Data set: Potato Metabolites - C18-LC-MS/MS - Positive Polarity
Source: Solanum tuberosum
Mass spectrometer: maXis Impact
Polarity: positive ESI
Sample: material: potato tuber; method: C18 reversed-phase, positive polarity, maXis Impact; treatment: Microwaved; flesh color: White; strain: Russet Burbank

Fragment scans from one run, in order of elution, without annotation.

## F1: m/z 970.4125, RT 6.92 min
mz,intensity
116.0698,71
120.0792,100
136.0759,47
176.1065,46
187.1440,17
221.1279,22
222.1328,15
229.1518,32
237.1199,23
249.1184,24

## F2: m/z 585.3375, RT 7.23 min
mz,intensity
110.0991,6
112.0859,6
115.0378,8
123.1187,12
159.0672,15
184.0738,17
216.1222,100
217.1278,8
240.1256,6
585.3381,25

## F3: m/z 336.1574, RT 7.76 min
mz,intensity
108.0496,9
123.1150,22
124.1127,63
125.1197,9
125.1413,10
136.0522,100
136.1083,10
138.0474,31
184.7873,9
242.1455,9

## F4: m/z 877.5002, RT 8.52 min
mz,intensity
104.1055,10
110.0721,10
218.1367,11
253.1205,12
484.9243,13
542.8755,11
544.9113,12
644.9999,13
700.3917,12
877.5020,100

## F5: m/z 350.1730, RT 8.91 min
mz,intensity
107.0849,12
115.0375,9
122.0708,9
124.1112,61
136.0524,100
137.0557,15
138.0507,32
138.1272,17
162.0702,11
218.1335,9

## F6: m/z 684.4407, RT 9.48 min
mz,intensity
155.0660,9
171.0597,8
234.1373,7
289.8755,6
298.6822,6
378.0166,6
441.9864,7
597.3395,6
622.0313,27
684.4366,100

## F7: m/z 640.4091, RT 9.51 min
mz,intensity
123.1166,7
136.0736,6
200.1042,6
225.9646,7
347.1551,7
412.9909,9
442.0780,8
449.3864,6
623.5953,7
640.4117,100

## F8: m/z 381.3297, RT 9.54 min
mz,intensity
89.0625,13
111.0358,13
113.0167,11
129.0496,18
145.0427,14
183.0159,12
198.8852,12
363.3184,19
365.2978,14
381.3300,100

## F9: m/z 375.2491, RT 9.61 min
mz,intensity
127.0345,7
140.9878,7
186.0517,7
189.0032,9
218.9833,8
256.0933,11
256.9212,9
271.0014,8
293.8594,8
375.2486,100

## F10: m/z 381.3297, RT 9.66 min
mz,intensity
111.0374,35
127.0307,17
129.0474,35
145.0453,16
203.0492,13
284.9568,11
345.2929,11
363.3238,15
365.2933,14
381.3275,100

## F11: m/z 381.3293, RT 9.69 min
mz,intensity
111.0361,32
115.9693,16
127.0290,15
129.0464,37
145.0403,19
146.0656,19
203.0539,21
363.3193,22
364.3181,16
381.3294,100

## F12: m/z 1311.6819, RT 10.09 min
mz,intensity
162.0766,17
261.0382,29
298.2701,9
552.4977,100
553.5016,34
598.1353,18
599.1423,8
1149.6296,19
1150.6212,17
1311.6819,19

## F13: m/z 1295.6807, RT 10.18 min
mz,intensity
162.0758,17
261.0382,31
298.2723,15
536.5013,100
537.5088,34
538.5058,10
598.1375,29
760.1904,17
1133.6227,11
1134.6340,10

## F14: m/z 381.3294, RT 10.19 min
mz,intensity
95.0928,9
111.0370,31
129.0458,46
136.0827,10
145.0423,18
234.9042,11
361.2920,11
363.3161,18
364.3312,10
381.3290,100

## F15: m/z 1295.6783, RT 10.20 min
mz,intensity
162.0738,14
261.0336,40
385.0024,12
437.0668,24
536.5043,100
537.5086,30
538.5095,15
598.1384,33
760.1865,17
1133.6215,13

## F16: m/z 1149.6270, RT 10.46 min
mz,intensity
162.0760,12
261.0373,16
262.0430,4
298.2719,4
535.4936,4
552.4979,100
553.5009,47
554.5062,8
598.1362,13
1149.6228,24

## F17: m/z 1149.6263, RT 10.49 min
mz,intensity
162.0753,12
261.0392,18
280.2619,7
298.2710,6
437.0664,5
552.4990,100
553.5015,33
554.5037,7
598.1367,12
1149.6191,13

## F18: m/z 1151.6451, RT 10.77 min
mz,intensity
147.0917,12
162.0747,30
201.0782,11
261.0349,32
554.5117,100
555.5156,39
556.5278,10
598.1342,38
620.1199,10
1151.6443,31

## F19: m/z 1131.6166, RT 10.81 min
mz,intensity
162.0769,25
261.0361,36
262.2543,22
516.4746,61
517.4785,27
534.4865,100
535.4905,47
536.4946,15
598.1391,35
1131.6210,36

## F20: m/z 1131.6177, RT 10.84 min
mz,intensity
162.0766,24
261.0358,24
262.2530,38
263.2541,17
516.4763,54
517.4803,19
534.4868,100
535.4887,49
598.1370,25
1131.6166,33

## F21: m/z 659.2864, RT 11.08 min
mz,intensity
116.9220,4
239.0395,4
301.1300,5
302.9961,4
381.1578,5
394.1086,4
637.3041,4
638.3032,6
640.3312,4
659.2863,100

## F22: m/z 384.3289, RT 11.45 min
mz,intensity
113.0777,15
145.0416,11
171.0622,9
212.1033,11
263.9066,11
308.1508,9
327.0244,11
349.0656,13
382.3347,14
384.3293,100

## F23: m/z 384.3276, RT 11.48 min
mz,intensity
97.1025,14
109.1001,9
117.0338,12
127.0324,9
132.0502,10
132.0677,9
145.0508,10
180.0983,9
213.0222,9
384.3298,100

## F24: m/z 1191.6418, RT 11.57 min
mz,intensity
126.0519,4
138.0550,9
139.0610,5
168.0690,5
186.0747,10
204.0852,22
298.2696,5
552.4979,100
553.5047,31
554.5053,9

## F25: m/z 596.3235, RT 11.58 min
mz,intensity
126.0540,42
138.0546,100
144.0680,55
168.0661,25
186.0756,36
204.0865,32
280.2601,33
298.2725,47
552.4973,100
553.5015,34

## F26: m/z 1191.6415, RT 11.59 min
mz,intensity
138.0526,5
186.0751,4
204.0863,16
205.0861,5
261.0341,7
280.2623,5
298.2734,6
552.4998,100
553.5024,32
554.5048,11

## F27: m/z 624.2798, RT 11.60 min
mz,intensity
331.9531,4
393.9727,4
413.9733,3
415.9697,4
455.9849,3
475.9951,3
477.9892,6
540.0064,18
558.0165,7
622.0283,100

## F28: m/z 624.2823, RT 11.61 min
mz,intensity
269.9380,2
289.9457,3
393.9673,4
413.9753,3
475.9913,4
477.9910,7
540.0052,21
541.0109,3
558.0153,5
622.0294,100

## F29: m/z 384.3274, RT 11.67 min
mz,intensity
111.1198,10
129.0348,10
129.0528,8
132.0540,8
142.0879,9
145.0484,7
203.0496,10
305.9730,6
382.3334,15
384.3294,100

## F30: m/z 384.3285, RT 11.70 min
mz,intensity
99.0622,7
130.0418,8
130.9640,6
178.1291,8
187.1491,6
203.0483,13
203.0796,6
332.8388,7
382.3357,8
384.3279,100

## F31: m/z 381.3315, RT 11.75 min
mz,intensity
92.0463,23
95.0075,33
127.0324,26
129.0482,44
145.0512,28
166.9444,24
203.0528,60
333.3758,25
345.2864,27
381.3303,100

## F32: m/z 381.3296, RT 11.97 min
mz,intensity
102.0687,31
111.0349,28
135.0781,25
141.8937,52
178.9076,40
199.1014,26
214.0334,27
363.3235,59
365.3032,26
381.3303,100

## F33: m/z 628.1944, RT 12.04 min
mz,intensity
223.0640,57
224.0655,30
266.9982,37
281.0530,45
285.0080,48
299.0641,54
355.0699,100
356.0686,41
357.0691,38
371.1022,25

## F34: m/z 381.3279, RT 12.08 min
mz,intensity
104.0488,28
111.0370,30
115.9650,29
145.0451,45
184.8928,29
191.1140,32
203.0504,42
215.0059,41
232.0090,27
381.3265,100

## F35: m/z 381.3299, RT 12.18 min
mz,intensity
95.0057,32
114.9673,26
127.0319,33
129.0477,40
177.0333,29
185.1201,31
203.0557,30
215.0083,39
271.0966,35
381.3312,100

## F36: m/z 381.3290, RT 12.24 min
mz,intensity
111.0356,44
129.0484,24
145.0508,40
170.9919,20
176.9714,23
203.0456,58
215.0206,20
326.3308,23
363.3144,48
381.3329,100

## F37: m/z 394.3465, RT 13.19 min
mz,intensity
111.9218,11
112.8957,9
134.0978,38
157.9336,11
181.9091,10
322.2444,11
324.2533,11
355.2552,12
379.3092,19
394.3461,100

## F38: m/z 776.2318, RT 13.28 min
mz,intensity
223.0654,31
281.0518,24
285.0100,38
299.0613,32
341.0160,30
355.0704,100
356.0732,43
359.0270,30
371.0999,26
429.0838,30
